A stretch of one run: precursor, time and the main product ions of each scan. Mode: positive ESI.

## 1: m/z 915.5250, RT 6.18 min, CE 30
212.9184	5
532.1752	2
549.1757	3
560.2040	100
561.2115	91
563.1901	11
577.2061	31
592.2291	3
604.1943	8
605.1973	6
636.2186	12
637.2277	61
915.5257	56

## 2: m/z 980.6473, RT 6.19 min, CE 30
455.2089	3
481.1882	8
482.1966	4
527.2304	2
555.2244	100
582.2075	3
583.2190	13
614.2377	29
615.2455	48
833.5196	3
893.5426	13

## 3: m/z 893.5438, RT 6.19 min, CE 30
455.2082	5
481.1874	10
482.1935	7
555.2245	100
582.2109	3
583.2194	14
587.2507	2
614.2379	29
615.2444	44
893.5433	3

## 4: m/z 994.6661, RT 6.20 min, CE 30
102.1279	66
455.2081	4
481.1884	9
482.1930	5
527.2296	2
555.2247	100
582.2098	3
583.2203	10
587.2523	2
614.2387	23
615.2455	32
893.5417	9

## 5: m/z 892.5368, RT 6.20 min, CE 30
481.1877	47
513.2133	3
555.2249	6
582.2114	5
614.2379	100
892.5363	3

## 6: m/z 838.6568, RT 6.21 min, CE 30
88.1122	100

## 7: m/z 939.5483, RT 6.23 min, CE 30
469.1872	11
501.2135	5
513.1770	19
525.2139	30
541.2104	3
543.2242	22
555.1879	5
573.2333	3
574.2427	39
586.2064	6
601.2297	55
602.2327	8
629.2245	100
643.2399	8
660.2423	5
661.2491	7
821.5223	4
852.5400	4

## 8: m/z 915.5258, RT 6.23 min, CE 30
532.1716	2
549.1783	2
560.2039	100
561.2115	91
563.1916	10
577.2064	30
592.2275	3
604.1957	7
605.1981	7
636.2203	11
637.2281	59
915.5249	52

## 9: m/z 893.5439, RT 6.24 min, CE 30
455.2085	5
481.1873	11
482.1941	7
527.2305	2
555.2244	100
582.2107	3
583.2194	13
587.2503	2
614.2377	27
615.2446	38
893.5433	3

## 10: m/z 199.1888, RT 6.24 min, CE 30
74.0963	2
100.0758	1
199.1889	100

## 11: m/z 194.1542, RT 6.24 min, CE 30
98.0603	1
104.0708	2
129.0729	1
135.0442	3
194.1541	100

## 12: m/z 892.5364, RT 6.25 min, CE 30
481.1877	43
513.2141	3
555.2249	5
582.2112	5
614.2379	100
892.5355	3

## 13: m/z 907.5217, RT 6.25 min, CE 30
469.1878	4
513.1772	13
525.2136	21
553.2216	3
584.2634	3
585.2401	3
586.2053	4
601.2302	40
629.2251	100

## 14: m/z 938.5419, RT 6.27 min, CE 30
469.1882	3
513.1774	13
525.2142	25
527.1934	4
541.2101	2
555.1882	14
558.2126	3
573.2352	8
586.2067	5
601.2301	100
628.2171	8
660.2435	14
879.5281	10
938.5419	3

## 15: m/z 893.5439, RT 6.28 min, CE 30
455.2091	5
481.1877	11
482.1945	7
527.2289	2
539.2387	2
555.2249	100
582.2123	3
583.2197	13
614.2381	27
615.2452	42
893.5423	3

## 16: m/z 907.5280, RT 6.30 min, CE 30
469.1877	4
513.1771	15
524.2173	2
525.2170	30
553.2215	63
569.2059	3
586.2071	5
597.2108	2
601.2299	33
629.2271	100
907.5352	26

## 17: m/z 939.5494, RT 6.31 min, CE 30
442.2004	5
469.1878	18
501.2145	13
513.1769	10
523.1998	4
525.2147	16
541.2094	4
543.2245	20
573.2351	5
574.2431	100
586.2048	3
601.2301	36
602.2372	3
629.2252	53
633.2555	6
660.2432	7
661.2504	13
852.5411	11

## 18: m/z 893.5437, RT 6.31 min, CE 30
455.2082	7
481.1874	14
482.1946	8
498.2276	2
527.2303	3
539.2418	5
555.2245	100
582.2109	3
583.2191	11
587.2481	2
614.2380	28
615.2450	33
893.5458	4

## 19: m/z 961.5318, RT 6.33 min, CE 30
519.2017	3
525.2142	7
547.1958	13
579.2219	50
591.1906	2
595.2170	80
607.1802	2
609.1959	11
623.2114	13
650.1984	4
651.2061	12
682.2254	100
683.2334	9
961.5369	2

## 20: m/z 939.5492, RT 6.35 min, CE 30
469.1875	13
501.2138	9
525.2177	6
541.2093	6
543.2247	13
546.2485	8
558.2118	5
573.2350	21
574.2424	100
598.2059	5
601.2302	18
629.2250	39
630.2327	13
631.2411	6
633.2563	6
660.2435	18
661.2504	25
852.5406	14

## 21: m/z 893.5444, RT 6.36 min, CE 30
453.1560	2
455.2083	7
481.1875	15
482.1938	9
498.2281	2
527.2311	2
539.2422	20
555.2245	100
582.2107	3
583.2197	10
587.2495	2
614.2381	32
615.2451	40
893.5504	7

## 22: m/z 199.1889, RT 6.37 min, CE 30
74.0964	1
100.0758	1
199.1889	100

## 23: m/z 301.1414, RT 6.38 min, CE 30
106.0653	1
301.1423	100

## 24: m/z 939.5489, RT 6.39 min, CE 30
496.2122	22
516.2380	20
541.2094	16
543.2245	49
546.2483	39
558.2113	38
559.2153	17
573.2350	100
574.2400	66
597.1985	26
598.2064	25
601.2302	18
611.2148	18
629.2246	79
630.2323	56
631.2406	24
660.2433	47
661.2499	60

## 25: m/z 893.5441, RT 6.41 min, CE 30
207.9980	4
455.2080	6
481.1869	15
482.1932	8
527.2307	3
539.2421	37
555.2240	100
582.2109	3
583.2197	9
587.2508	2
614.2378	32
615.2452	32
893.5547	8

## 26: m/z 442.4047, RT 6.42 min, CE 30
442.1819	1
442.4045	100

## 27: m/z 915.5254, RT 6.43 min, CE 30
545.1785	2
549.1743	3
560.2038	100
561.2115	19
563.1906	24
577.2059	16
592.2299	9
604.1940	3
621.1956	3
636.2195	37
637.2277	25
828.5578	4
915.5286	7

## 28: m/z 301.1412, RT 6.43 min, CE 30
106.0649	2
219.2297	1
301.1427	100

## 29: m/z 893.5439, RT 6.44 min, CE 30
455.2085	7
481.1873	28
482.1942	9
527.2300	2
555.2243	100
582.2110	3
583.2195	2
587.2490	2
614.2375	77
615.2444	28

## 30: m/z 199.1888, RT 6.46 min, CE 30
74.0966	2
100.0757	1
199.1888	100

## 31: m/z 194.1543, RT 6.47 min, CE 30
98.0603	1
104.0708	2
129.0729	1
135.0439	3
194.1541	100

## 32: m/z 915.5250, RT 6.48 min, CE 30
545.1811	2
549.1745	3
560.2036	100
561.2120	7
563.1905	25
577.2062	12
592.2299	11
604.1904	3
621.1949	3
636.2194	47
637.2275	22

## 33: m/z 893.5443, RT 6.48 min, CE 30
455.2083	7
481.1873	31
482.1941	10
498.2268	2
513.2126	2
527.2292	2
555.2245	100
582.2105	3
587.2516	2
614.2377	75
615.2445	28

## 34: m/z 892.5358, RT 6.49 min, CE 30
481.1874	48
513.2128	3
539.1931	2
555.2245	6
582.2112	5
614.2377	100
892.5372	3

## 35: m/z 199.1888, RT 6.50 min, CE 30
74.0965	1
199.1889	100

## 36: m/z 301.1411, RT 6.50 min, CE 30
100.9186	1
106.0650	3
107.0679	1
162.1646	1
219.2128	1
219.2334	1
271.0980	1
301.1435	100

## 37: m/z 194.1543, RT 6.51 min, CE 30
98.0602	1
104.0706	3
129.0731	1
135.0442	3
194.1542	100

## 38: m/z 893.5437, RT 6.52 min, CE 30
455.2081	6
481.1873	28
482.1943	8
498.2297	2
527.2298	2
539.2490	3
555.2244	100
582.2124	3
587.2504	3
614.2377	77
615.2446	27

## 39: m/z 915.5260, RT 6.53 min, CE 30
545.1823	2
549.1757	3
560.2039	100
561.2125	9
563.1906	25
577.2060	13
592.2299	10
604.1945	4
621.1975	4
636.2197	47
637.2275	25

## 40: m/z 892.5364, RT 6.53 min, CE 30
120.9664	6
207.9982	27
481.1870	35
555.2228	5
582.2103	4
614.2378	100
685.6085	4

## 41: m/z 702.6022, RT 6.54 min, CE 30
78.0632	3
78.0690	1
184.0735	1
702.6017	100

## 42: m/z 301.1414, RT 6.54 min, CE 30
218.0129	1
301.1422	100

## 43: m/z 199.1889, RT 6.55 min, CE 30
74.0966	2
80.9481	1
100.0757	1
199.1890	100

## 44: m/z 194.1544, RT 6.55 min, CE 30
98.0604	2
104.0706	3
129.0731	1
135.0441	3
194.1541	100

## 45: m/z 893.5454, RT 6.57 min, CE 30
207.9988	4
455.2073	4
481.1873	18
482.1945	6
510.2002	2
527.2281	2
539.2426	58
555.2248	100
582.2125	3
583.2212	7
587.2494	2
614.2383	63
615.2466	37
893.5548	16

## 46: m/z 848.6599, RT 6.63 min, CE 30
80.9479	1
164.0081	1
184.0735	2
212.1531	1
212.1790	1
484.3255	1
848.6593	100

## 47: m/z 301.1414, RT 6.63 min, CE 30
218.0236	1
301.1423	100

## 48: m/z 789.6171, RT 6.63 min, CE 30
87.7312	3
87.7381	1
184.0733	1
197.3942	1
789.6163	100

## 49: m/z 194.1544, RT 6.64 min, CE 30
98.0602	1
104.0708	3
129.0730	1
135.0440	3
194.1542	100

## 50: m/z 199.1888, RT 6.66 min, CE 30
74.0965	2
100.0758	1
199.1889	100

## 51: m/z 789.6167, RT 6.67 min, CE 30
639.5470	2
640.5528	1
789.6160	100

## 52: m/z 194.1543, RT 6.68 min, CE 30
98.0604	2
104.0707	3
129.0732	2
135.0440	3
194.1541	100

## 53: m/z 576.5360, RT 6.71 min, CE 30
71.0859	48
204.9100	55
219.2287	100
231.1776	46
249.8277	55
318.3977	54
349.8269	50
394.0410	51

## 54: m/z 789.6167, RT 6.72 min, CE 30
184.0740	1
213.2297	1
639.5471	1
789.6159	100

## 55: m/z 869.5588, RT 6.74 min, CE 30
459.2180	8
460.2258	4
461.2328	4
505.2213	3
519.2388	3
533.2549	89
592.2682	37
593.2759	100
869.5530	82

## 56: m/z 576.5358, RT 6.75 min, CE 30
81.0697	78
94.0125	70
107.8470	72
142.9684	65
151.9079	74
255.0766	87
286.9775	77
291.1199	84
304.1982	100

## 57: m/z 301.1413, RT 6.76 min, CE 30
106.0653	1
301.1427	100

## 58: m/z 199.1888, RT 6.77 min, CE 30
74.0966	1
100.0756	1
199.1889	100

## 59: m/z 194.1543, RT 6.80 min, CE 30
98.0602	1
104.0706	4
129.0729	1
135.0441	3
194.1541	100

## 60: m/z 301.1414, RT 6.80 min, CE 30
106.0648	1
301.1422	100

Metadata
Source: Arabidopsis thaliana
MS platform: Thermo Q Exactive HF hybrid Orbitrap
Material: plant tissue
Method: lipidomics, CSH C18, positive mode
Title: Arabidopsis Nit1 knockout metabolomics
